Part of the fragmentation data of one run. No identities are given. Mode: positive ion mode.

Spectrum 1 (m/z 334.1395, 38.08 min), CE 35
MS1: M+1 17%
intense: 188.044,204.988,206.071. moderate: 189.049. faint: 317.127.

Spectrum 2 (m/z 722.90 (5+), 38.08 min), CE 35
intense: 870.669. moderate: 707.763,834.996. faint: 696.707,698.759,713.830,851.556,852.222,865.887,866.743,884.819,1996.030.

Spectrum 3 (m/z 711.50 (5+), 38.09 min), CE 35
intense: 856.460. moderate: 685.409,1999.861. faint: 835.006,837.933,851.809,870.637,1981.068.

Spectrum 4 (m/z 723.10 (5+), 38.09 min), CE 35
intense: 870.764. moderate: 696.748,866.196,884.784. faint: 693.360,698.857,702.458,704.415,707.774,834.967,851.847,1956.750.

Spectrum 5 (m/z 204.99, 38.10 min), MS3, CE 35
intense: 188.086.

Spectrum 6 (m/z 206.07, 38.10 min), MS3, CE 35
intense: 189.034.

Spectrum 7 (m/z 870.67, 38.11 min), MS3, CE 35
intense: 824.004,844.694,851.687. moderate: 815.176,819.326,820.139,822.091,824.705,834.614,840.442,843.084,846.949,847.892,857.630,859.220,861.448. faint: 827.415,841.393.

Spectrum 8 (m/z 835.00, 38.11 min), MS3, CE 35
intense: 788.937,801.804,816.612. moderate: 709.230,788.076,798.237,799.627,809.568,818.181,819.706,822.062. faint: 286.441,438.362,758.887,802.808,824.491.

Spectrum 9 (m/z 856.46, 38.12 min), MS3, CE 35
intense: 805.776,809.708,837.787,840.904,841.560. moderate: 775.530,808.844,810.420,817.249,819.578,822.032,823.688,824.344,826.954,829.414,831.008,835.107,845.762.

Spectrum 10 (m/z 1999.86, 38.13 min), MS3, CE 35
intense: 1858.278,1898.285,1914.979,1939.637,1955.003,1980.623,1987.466,1995.508. moderate: 1943.914,1957.668,1960.158,1963.688,1970.926,1983.838,1986.666,1990.879,1994.637,1996.610.

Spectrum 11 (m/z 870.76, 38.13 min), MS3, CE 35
intense: 819.658,823.918,851.912. moderate: 805.142,824.737,838.415,840.624,844.888,847.292,848.130,851.032,852.707,854.736,861.596. faint: 802.652,833.810,843.029,856.834.

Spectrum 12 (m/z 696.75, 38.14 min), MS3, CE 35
intense: 656.304,664.070,681.841,686.443. faint: 336.352.

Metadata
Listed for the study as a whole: food metagenome, blank sample
MS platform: LTQ-FT (Thermo Fisher Scientific)
This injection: food: Tofu; organism: food metagenome
Data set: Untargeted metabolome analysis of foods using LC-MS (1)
